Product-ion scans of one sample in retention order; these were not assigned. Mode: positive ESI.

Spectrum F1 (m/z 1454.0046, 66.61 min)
575.7594 26
576.6998 33
603.7485 30
604.7816 33
849.7339 58
850.7479 92
851.7451 56
877.7743 77
878.7889 100
879.8271 49

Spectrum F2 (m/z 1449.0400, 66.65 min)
574.5611 73
576.0875 77
845.8660 68
848.8004 100
855.8423 65
871.9186 81
872.7573 63
873.7965 67
874.7688 95
875.7542 70

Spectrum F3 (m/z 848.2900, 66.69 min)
149.0447 34
184.0730 100
185.0766 22
221.0839 51
222.0847 13
223.0801 13
225.0424 49
239.0943 34
281.0507 15
299.0612 21

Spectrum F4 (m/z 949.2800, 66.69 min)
551.9147 20
577.7959 16
873.0276 26
886.1718 12
891.1682 26
899.8792 15
914.0365 28
931.0627 100
932.1489 62
933.2863 15

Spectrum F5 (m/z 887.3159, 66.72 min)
106.9111 8
184.0731 100
185.0773 11
204.0684 7
320.7296 7
563.1011 7
647.2787 7
714.5432 7
790.5714 7
815.1310 7

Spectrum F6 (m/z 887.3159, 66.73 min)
549.7161 8
587.7935 9
827.2843 17
828.1410 11
829.2393 12
850.5232 8
855.1403 12
869.1194 100
870.1427 84
871.0474 11

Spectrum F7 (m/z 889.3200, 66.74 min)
479.6510 18
577.7557 26
589.7230 25
615.7328 24
776.1031 18
801.8469 17
829.9136 23
844.0602 24
871.0366 96
872.0232 100

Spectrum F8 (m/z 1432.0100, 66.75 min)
820.6895 25
854.8181 37
855.7885 33
870.7080 46
871.6470 29
1277.4652 36
1326.5848 31
1356.7761 26
1413.6475 27
1414.4781 100

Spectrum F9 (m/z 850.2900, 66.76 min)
149.0447 78
221.0838 100
222.0844 49
223.0805 50
225.0427 85
226.0432 36
227.0388 48
239.0946 65
241.0911 37
274.9687 39

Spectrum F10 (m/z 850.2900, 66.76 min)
221.1730 79
223.1318 55
295.1835 86
297.2104 69
369.2380 51
371.2450 100
372.2576 52
575.6951 87
576.7820 69
833.2837 93

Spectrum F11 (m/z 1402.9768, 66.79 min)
630.8184 68
660.1104 67
777.0602 98
800.7546 94
805.8186 100
826.5840 90
1082.4126 64
1271.5773 63
1309.5784 66
1349.5154 72

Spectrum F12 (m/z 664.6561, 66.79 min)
548.8326 6
553.6774 4
605.8865 4
607.0078 5
609.6622 33
629.8687 5
630.7864 9
646.9557 29
647.9088 100
648.8391 15

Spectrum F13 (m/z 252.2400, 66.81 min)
113.1549 37
155.2024 77
156.1255 3
166.1638 16
167.0436 2
177.0089 3
195.2162 100
196.0163 10
234.2361 11

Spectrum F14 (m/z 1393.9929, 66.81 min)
643.2980 26
769.7993 30
819.8108 32
822.8260 49
834.2295 40
848.7911 41
1269.6602 26
1283.4087 31
1363.5483 36
1377.4216 100

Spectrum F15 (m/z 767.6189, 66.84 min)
539.6633 9
637.0565 11
693.9011 10
707.9227 9
710.0288 11
710.9348 10
711.8406 48
749.0458 23
749.9683 100
750.9491 11

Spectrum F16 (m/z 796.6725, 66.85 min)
106.9107 6
125.0018 7
162.0455 6
184.0728 100
230.8745 6
270.9266 6
294.3141 15
402.6827 7
449.0524 6
778.7083 24

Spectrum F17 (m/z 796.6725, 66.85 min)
475.4996 12
655.6708 22
709.8413 15
737.8638 13
740.8831 22
751.8650 12
763.6422 18
777.9496 14
778.9496 100
779.6919 21

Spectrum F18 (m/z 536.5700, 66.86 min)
281.1803 10
492.7318 4
500.7599 3
503.2539 24
517.7524 8
519.0306 100
519.8914 7

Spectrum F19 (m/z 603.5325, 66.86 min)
95.0855 75
97.1011 46
109.1011 54
111.1167 21
121.1010 45
123.1167 27
135.1166 43
149.1323 25
265.2522 46
603.5410 100

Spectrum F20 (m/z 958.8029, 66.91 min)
577.7427 17
603.8432 19
641.7173 14
906.0397 23
908.0392 100
924.1355 57
925.1613 11
940.1259 18
941.1007 53
942.0869 11

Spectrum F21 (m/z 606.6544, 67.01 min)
548.8788 15
564.9340 9
578.8372 32
587.8328 28
588.8609 100
589.8338 9

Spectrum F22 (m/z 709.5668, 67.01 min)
541.3799 3
597.4429 35
653.5048 100
709.5678 11

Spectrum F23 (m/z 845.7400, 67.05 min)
184.1521 100
185.1391 5
589.7743 4
660.0492 2
660.8721 24
704.9738 9
827.2440 4
828.1208 23

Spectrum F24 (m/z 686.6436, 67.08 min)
430.2741 8
431.2000 21
523.6331 7
627.8293 11
628.7960 14
629.8178 8
651.9166 15
667.9219 34
668.8799 100
669.8198 33

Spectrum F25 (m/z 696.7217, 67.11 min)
468.6565 59
482.6787 9
636.9467 4
650.9297 4
660.9658 4
661.8831 5
662.9764 4
677.9860 6
678.9199 100
679.8618 6

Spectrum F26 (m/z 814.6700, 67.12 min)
184.1404 24
364.3707 59
390.4220 16
392.4203 100
393.4287 3
629.7565 18
702.8605 3
796.1035 8
796.9408 51
797.9591 3

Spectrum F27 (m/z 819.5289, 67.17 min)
184.2045 54
185.1418 17
322.0782 41
633.1132 25
633.8713 28
634.8632 65
763.8462 14
800.9938 69
802.0100 100
802.7297 57

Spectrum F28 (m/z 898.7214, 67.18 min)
184.1304 100
184.7756 24
615.7178 35
616.7249 54
641.7462 13
713.8979 23
841.0785 19
880.1498 30
881.1166 85
882.0549 14

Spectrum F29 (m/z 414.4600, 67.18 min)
282.3155 26
283.3189 73
284.3251 24
285.3342 33
286.3374 8
300.3258 38
301.3293 100
302.3322 30
369.4283 4
414.4576 47

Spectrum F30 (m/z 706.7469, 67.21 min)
97.1011 3
109.1012 4
123.1165 3
184.0731 100
398.4015 3
688.6850 4
706.7451 36

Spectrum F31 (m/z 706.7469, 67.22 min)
184.1130 19
580.6444 4
646.8403 4
648.8805 23
650.7815 4
660.9813 4
670.9016 4
687.9653 19
688.8959 100
689.8672 32

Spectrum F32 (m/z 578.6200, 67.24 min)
480.6711 42
519.7569 7
520.6938 9
521.7747 8
535.8389 9
536.8283 7
543.7839 9
559.7654 42
560.7913 100
561.7794 30

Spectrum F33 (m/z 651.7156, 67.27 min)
231.2442 18
564.8338 18
567.8806 7
604.9503 8
605.8799 10
615.6304 6
621.9131 9
632.9258 46
633.9109 100
634.8527 31

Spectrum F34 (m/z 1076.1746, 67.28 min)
296.3310 4
524.5764 56
525.5800 3
538.5917 100
551.5952 3
552.6072 59

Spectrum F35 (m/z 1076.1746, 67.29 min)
524.7648 64
525.7728 6
538.7691 100
539.9336 2
550.8037 5
551.8007 8
552.7714 65
553.4449 3

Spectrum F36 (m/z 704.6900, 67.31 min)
184.2033 4
365.4096 3
522.7877 5
644.8565 3
647.8711 4
648.8430 5
668.9957 4
685.9340 14
686.9185 100
687.8510 9

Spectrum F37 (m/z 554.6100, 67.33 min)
298.2079 3
535.9694 100
536.9703 6

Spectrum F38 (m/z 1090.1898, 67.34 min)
282.3154 7
296.3307 26
300.3253 3
487.3626 3
520.5785 6
528.3981 3
534.5939 5
538.5908 100
539.5992 2
552.6068 95

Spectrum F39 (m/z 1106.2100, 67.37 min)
296.3310 2
297.3351 3
552.6067 48
553.6100 100
554.6134 50

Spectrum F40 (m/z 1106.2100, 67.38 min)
552.8704 50
553.8629 100
554.8275 51
555.5862 2

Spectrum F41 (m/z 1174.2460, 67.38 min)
267.2677 70
295.2998 4
296.3293 4
323.3301 55
356.3824 4
524.5686 6
552.6069 100
622.6136 15
622.6922 83
1159.9540 4

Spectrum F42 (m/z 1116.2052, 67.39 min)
93.9349 3
106.9096 4
296.3344 5
399.1062 3
487.3650 15
528.4032 4
552.6075 100
564.6074 97
841.4569 3
842.2720 4

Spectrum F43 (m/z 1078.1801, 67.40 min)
268.2992 2
296.3304 5
297.3345 4
524.5756 54
525.5795 98
526.5829 44
539.5939 3
552.6070 48
553.6103 100
554.6136 51

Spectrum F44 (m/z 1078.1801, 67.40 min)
524.7998 61
525.7867 86
526.7814 30
552.8325 62
553.8177 100
554.7775 35

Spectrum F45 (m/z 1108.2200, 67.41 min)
297.3337 4
298.3359 2
552.6068 18
553.6102 73
554.6140 100
555.6173 68
556.6210 18

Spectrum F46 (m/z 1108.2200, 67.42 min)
552.8757 16
553.8777 65
554.8508 100
555.8363 66
556.8495 19

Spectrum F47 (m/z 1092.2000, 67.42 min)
296.3303 5
297.3344 4
538.5912 50
539.5945 96
540.5977 45
552.6071 51
553.6102 100
554.6138 48

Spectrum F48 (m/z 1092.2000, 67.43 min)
538.7924 71
539.7657 98
540.8019 30
552.8062 68
553.7897 100
554.7632 32
555.4590 2

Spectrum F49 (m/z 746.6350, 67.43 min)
184.1426 10
552.8337 100
553.7072 3
605.7794 24
728.0540 4
728.9884 13
729.9198 3

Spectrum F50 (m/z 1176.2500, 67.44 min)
267.2676 60
268.2712 31
323.3296 45
324.3347 24
552.6063 50
553.6115 72
554.6158 39
622.6899 43
623.6926 100
624.6957 43

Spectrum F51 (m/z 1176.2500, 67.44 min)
552.8202 16
553.8365 15
554.7939 7
622.9099 47
623.9225 100
624.9066 69

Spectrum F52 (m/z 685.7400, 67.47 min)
132.1381 18
133.1413 6
552.6080 5
553.6105 37
554.6138 100

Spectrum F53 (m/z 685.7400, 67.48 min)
552.8341 11
553.8210 53
554.7712 100
555.4552 5
667.9177 2

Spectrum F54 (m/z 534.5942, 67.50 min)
240.8399 17
268.7245 94
269.7317 63
270.7144 100
311.2604 18
312.7817 17
493.4347 15
507.9684 29
518.0662 17
519.5110 26

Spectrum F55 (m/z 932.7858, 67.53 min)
577.7344 100
615.6641 20
631.7349 20
641.7887 23
880.1327 39
881.9995 53
898.0011 92
914.3254 32
915.0856 65
916.1066 22

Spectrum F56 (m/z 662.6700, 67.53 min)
95.0855 4
252.2683 11
253.2720 11
264.2685 80
265.2719 100
266.2751 30
282.2791 20
283.2823 22
284.2852 8
644.6611 7

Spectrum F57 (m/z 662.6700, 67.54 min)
396.6942 2
631.9411 7
632.9033 12
643.0887 3
643.9286 51
644.9266 100
646.0112 3

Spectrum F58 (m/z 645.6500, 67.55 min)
477.6835 8
491.7020 8
505.7874 11
519.7370 11
533.7186 7
561.8047 9
587.7868 7
589.8284 8
609.9292 11
627.8866 100

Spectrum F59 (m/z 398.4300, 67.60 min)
282.3154 4
300.3257 83
310.3461 3
328.3570 100
398.4349 15

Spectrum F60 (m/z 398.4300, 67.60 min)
301.0596 100
329.1289 99
330.2913 3
352.6937 2

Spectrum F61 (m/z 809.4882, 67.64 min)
340.0545 41
418.5002 6
748.7985 3
749.7858 9
750.7865 17
752.8387 5
753.9034 13
791.1559 16
792.4396 100
793.2804 6

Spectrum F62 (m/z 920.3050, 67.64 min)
149.0447 57
167.0551 22
221.0839 100
225.0426 89
239.0945 63
281.0507 27
295.1026 30
299.0613 50
355.0694 14
369.1208 12

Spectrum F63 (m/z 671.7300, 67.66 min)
109.1011 2
118.1223 6
123.1167 2
125.1313 2
552.6046 4
553.6100 35
554.6133 100

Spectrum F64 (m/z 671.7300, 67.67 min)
552.8665 8
553.8652 46
554.8279 100
555.6028 5
653.8710 4

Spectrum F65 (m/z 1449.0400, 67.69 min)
554.0480 30
602.6690 47
827.7462 44
836.8320 30
847.7363 52
871.7263 100
873.8407 35
874.7295 34
886.8894 30
1430.8787 56

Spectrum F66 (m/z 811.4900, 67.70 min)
340.1572 34
341.2506 29
342.1728 40
418.6651 58
419.6512 73
751.8608 21
752.9409 17
793.2709 46
794.1665 100
794.8154 96

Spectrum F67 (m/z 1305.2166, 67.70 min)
552.7715 80
553.8875 47
719.8255 40
744.7226 49
753.3236 54
1146.1995 39
1175.3795 38
1248.5007 46
1249.9702 35
1288.3439 100

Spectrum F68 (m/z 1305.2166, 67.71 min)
552.7935 35
603.6465 55
694.4624 32
702.7770 88
720.8615 37
752.9514 100
949.0840 32
1245.2197 31
1269.5270 31
1287.3136 75

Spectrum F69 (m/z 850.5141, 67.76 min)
550.7584 32
576.6309 67
790.9126 20
791.8854 21
793.7023 32
794.8997 70
807.7493 16
815.9840 16
832.1158 45
833.0425 100

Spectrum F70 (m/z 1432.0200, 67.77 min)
420.2902 31
578.7341 29
853.9403 100
854.7537 25
855.9331 29
872.0918 32
885.7379 38
1111.4271 24
1309.8722 35
1414.5400 68

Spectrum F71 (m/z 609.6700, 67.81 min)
285.0078 5
296.3300 12
297.3333 7
300.3253 33
301.3286 17
355.0682 10
563.5917 6
590.6606 5
591.6231 27
609.6773 100

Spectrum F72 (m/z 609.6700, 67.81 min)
221.1604 4
355.2559 55
371.3691 5
549.6978 4
553.8490 3
563.9398 13
577.5037 4
590.8849 51
591.8838 100
592.8999 17

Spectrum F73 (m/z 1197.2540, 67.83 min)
552.9269 27
569.7358 47
593.6097 21
595.7915 29
637.7471 25
1012.0165 22
1138.2719 41
1140.4088 25
1166.3419 59
1180.3300 100

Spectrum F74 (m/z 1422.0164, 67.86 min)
573.7625 51
576.7917 56
821.8103 42
822.7247 35
847.8190 49
848.6897 34
849.7882 69
850.7863 100
871.8877 36
875.8629 36

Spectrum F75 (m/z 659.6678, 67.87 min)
95.0855 40
97.1011 35
109.1010 62
111.1167 33
113.0595 28
123.1166 52
137.1322 33
151.1478 26
155.1064 21
659.6770 100

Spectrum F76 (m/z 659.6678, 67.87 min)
477.6966 6
519.7299 7
561.8881 6
601.9514 9
603.8311 11
613.9635 7
623.8626 12
641.1796 9
641.9273 100
642.8733 6

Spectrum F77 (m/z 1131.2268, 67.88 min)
225.7702 4
300.3244 6
523.1250 5
527.3947 6
529.4164 11
545.4092 8
552.6065 75
553.6110 5
579.6277 5
580.6375 100

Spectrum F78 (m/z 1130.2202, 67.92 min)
471.9286 5
501.3786 12
515.0550 5
552.6063 83
553.6155 8
557.3014 4
557.6432 5
577.6192 5
578.6221 100
980.5748 5

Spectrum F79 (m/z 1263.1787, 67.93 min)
553.7956 72
603.8102 49
605.8077 48
632.1677 39
659.3203 47
660.6161 58
661.7220 82
713.0803 97
1204.5463 38
1246.4617 100

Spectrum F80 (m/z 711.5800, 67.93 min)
543.3956 17
599.4583 100
655.5208 19

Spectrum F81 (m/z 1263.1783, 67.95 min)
552.8286 78
603.8052 89
631.8730 26
658.7913 52
660.5922 86
680.7682 30
710.1254 48
711.0824 60
712.0385 67
1245.2897 100

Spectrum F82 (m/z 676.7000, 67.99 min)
618.8985 4
620.9333 11
640.9235 5
641.8795 13
644.9990 8
646.9433 6
649.1022 8
657.9026 13
658.9517 98
659.9203 100

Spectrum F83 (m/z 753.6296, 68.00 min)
585.4430 13
641.5048 100
697.5677 42
753.6307 14

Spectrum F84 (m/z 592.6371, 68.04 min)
494.8028 18
562.8741 24
573.8425 20
574.8667 100
575.9078 34

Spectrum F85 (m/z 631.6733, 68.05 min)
137.0487 3
151.1573 5
518.7477 8
519.7020 3
573.6970 6
575.7250 5
595.8120 3
599.7920 26
613.7856 100
614.7844 6

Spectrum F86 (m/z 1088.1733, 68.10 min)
487.4765 10
501.5129 100
502.6020 26
529.5652 13
536.8142 34
538.8463 11
552.8110 36
765.8586 12
948.1329 17
1070.3513 40

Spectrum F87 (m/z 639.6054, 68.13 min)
145.0924 13
173.2241 97
219.2685 26
437.6844 9
593.9612 10
604.9417 21
620.8948 29
621.8645 100
622.8150 33

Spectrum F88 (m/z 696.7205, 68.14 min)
424.6691 5
468.6725 4
579.8750 9
608.8643 4
650.9448 5
661.9539 4
663.0015 10
677.9879 11
678.9761 100
679.9291 13

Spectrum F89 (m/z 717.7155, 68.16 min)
576.6908 7
657.8828 5
659.7981 5
660.8492 16
661.8257 100
671.8818 9
681.8820 8
698.8995 20
699.8879 70
700.8427 8

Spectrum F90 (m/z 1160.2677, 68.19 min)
296.3302 6
300.3255 12
356.3906 4
552.6068 63
607.6545 2
608.6691 100

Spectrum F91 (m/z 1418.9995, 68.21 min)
842.9746 40
843.7875 40
844.8252 27
870.1300 40
872.9420 63
1358.7317 43
1362.4921 27
1394.0314 31
1401.6631 100
1405.6787 35

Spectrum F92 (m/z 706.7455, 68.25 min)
109.1011 1
184.0732 7
266.2844 1
284.2948 1
352.3931 2
398.3993 19
399.4023 1
688.6948 1
706.7430 100

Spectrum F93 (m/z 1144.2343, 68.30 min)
487.4628 8
541.6332 11
552.7625 30
556.6417 10
557.6099 11
566.7508 14
578.7905 13
582.6091 9
592.8344 100
1126.3507 19

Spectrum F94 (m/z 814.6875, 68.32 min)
184.1205 34
520.6299 9
544.6832 8
545.6509 48
546.6295 100
573.7395 8
574.6927 16
630.8714 8
798.0056 32
798.9335 25

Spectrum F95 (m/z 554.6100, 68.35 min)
296.3311 34
297.3345 44
298.3378 5
300.3260 4
301.3293 5
535.6007 23
536.6041 6
554.6144 100

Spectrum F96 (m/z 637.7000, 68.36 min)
581.6852 11
591.8422 4
602.7940 5
605.8321 4
607.8911 6
609.8604 2
619.0368 16
619.8823 100
620.8154 12

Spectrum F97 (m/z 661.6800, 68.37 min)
577.7971 4
601.6736 6
603.8016 6
604.8091 8
605.7650 42
619.9446 5
625.7879 20
642.9779 19
643.8763 100
644.8206 8

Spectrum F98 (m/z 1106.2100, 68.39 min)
296.3307 4
297.3342 3
552.6066 53
553.6100 100
554.6135 54

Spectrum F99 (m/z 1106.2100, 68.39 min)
552.8668 54
553.8160 100
554.8085 53

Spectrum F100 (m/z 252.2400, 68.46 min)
140.1771 100
155.1687 32
180.9770 17
191.9395 3
193.0495 2
195.2461 45
196.1766 3

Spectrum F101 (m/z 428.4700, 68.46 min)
338.3773 14
339.3810 60
340.3844 100
341.3951 10
342.3999 9
356.3902 4
357.3916 48
358.3946 84
384.4473 5
428.4730 95

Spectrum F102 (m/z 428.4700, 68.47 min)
311.6847 34
325.6762 87
326.6815 35
383.6633 90
384.7184 100
409.9930 27
426.7586 77

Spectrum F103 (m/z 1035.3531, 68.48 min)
473.5531 28
552.8836 26
613.7942 42
672.7755 20
975.2498 23
976.2458 22
978.2733 23
1002.2286 20
1017.1896 100
1018.1753 57

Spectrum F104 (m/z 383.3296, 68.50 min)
81.0770 48
93.0756 23
107.1196 22
135.1470 37
157.0905 100
163.1992 71
225.1261 54
253.2908 53
271.3276 19
327.2816 43

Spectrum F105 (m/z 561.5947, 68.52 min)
151.1587 9
421.6893 13
445.6951 4
449.6526 10
477.7587 12
491.7245 10
505.7955 15
525.7372 7
542.7878 9
543.7735 100

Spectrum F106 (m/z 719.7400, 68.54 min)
578.7580 17
659.9139 6
660.9991 3
661.8755 12
662.8951 100
663.8549 46
684.0063 6
701.0052 33
701.9800 53
702.9948 11

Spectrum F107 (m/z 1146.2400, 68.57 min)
543.7040 10
552.8943 74
561.7033 15
566.8854 10
581.0186 14
585.7489 19
594.9744 100
1074.1885 11
1114.3184 46
1128.5399 18

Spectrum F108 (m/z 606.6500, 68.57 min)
548.8386 14
563.8068 7
564.8452 7
587.8791 25
588.8787 100
589.8667 19

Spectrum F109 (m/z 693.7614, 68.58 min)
231.2845 20
273.3290 23
592.8602 11
633.9445 6
634.9076 6
635.9610 10
646.9609 8
674.9745 30
675.9672 100
676.9219 30

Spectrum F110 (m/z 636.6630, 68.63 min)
296.3306 3
298.3102 12
300.3258 3
314.3413 10
354.3726 12
370.4042 10
576.6438 14
608.6688 27
618.6541 34
636.6573 100

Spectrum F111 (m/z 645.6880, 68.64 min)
519.7512 6
561.8226 6
585.9232 5
587.9069 11
589.8769 7
603.9129 10
609.8945 8
626.9667 12
627.9120 100
628.8832 7

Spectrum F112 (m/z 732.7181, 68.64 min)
95.0856 3
97.1012 5
109.1011 5
111.1169 4
123.1167 4
124.9997 2
151.1480 3
184.0732 100
675.6216 4
676.6255 3

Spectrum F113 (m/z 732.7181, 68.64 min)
184.1318 29
672.9237 6
674.9026 7
675.8391 21
676.8214 15
687.9712 5
697.0796 6
713.9705 31
714.9426 100
715.8674 13

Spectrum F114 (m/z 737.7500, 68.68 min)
481.7583 9
606.8145 37
674.8630 21
679.9534 11
681.7347 100
701.8311 17
702.8484 28
719.1183 26
719.9478 90
720.8977 22

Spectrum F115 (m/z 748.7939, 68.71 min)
184.1405 8
554.8502 11
607.8815 14
690.9415 19
692.8755 8
705.7697 9
713.0352 8
730.0387 10
730.9706 100
731.9187 42

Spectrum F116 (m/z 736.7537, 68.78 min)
480.7354 21
673.8995 39
676.7893 8
678.9491 10
681.0110 10
700.9657 15
701.8829 30
718.0972 12
718.9948 100
719.9899 39

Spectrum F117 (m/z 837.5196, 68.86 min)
340.1412 47
480.7027 5
777.9984 7
778.8131 30
779.9352 9
780.9531 47
781.8978 33
818.1683 6
819.1945 29
820.4391 100

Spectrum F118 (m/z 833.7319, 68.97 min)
534.7217 17
547.7214 13
648.8073 15
773.6265 19
776.0077 23
777.9479 37
788.0668 15
815.2444 47
816.0408 100
817.0063 31

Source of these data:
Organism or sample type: Homo sapiens
Acquired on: LTQ Orbitrap Velos
Sample: method: lipidomics LC-MS/MS positive mode, HSS T3 column, LTQ Orbitrap Velos; time: 0 h; treatment: icMERS-CoV infection; material: primary human airway epithelial cells
Project: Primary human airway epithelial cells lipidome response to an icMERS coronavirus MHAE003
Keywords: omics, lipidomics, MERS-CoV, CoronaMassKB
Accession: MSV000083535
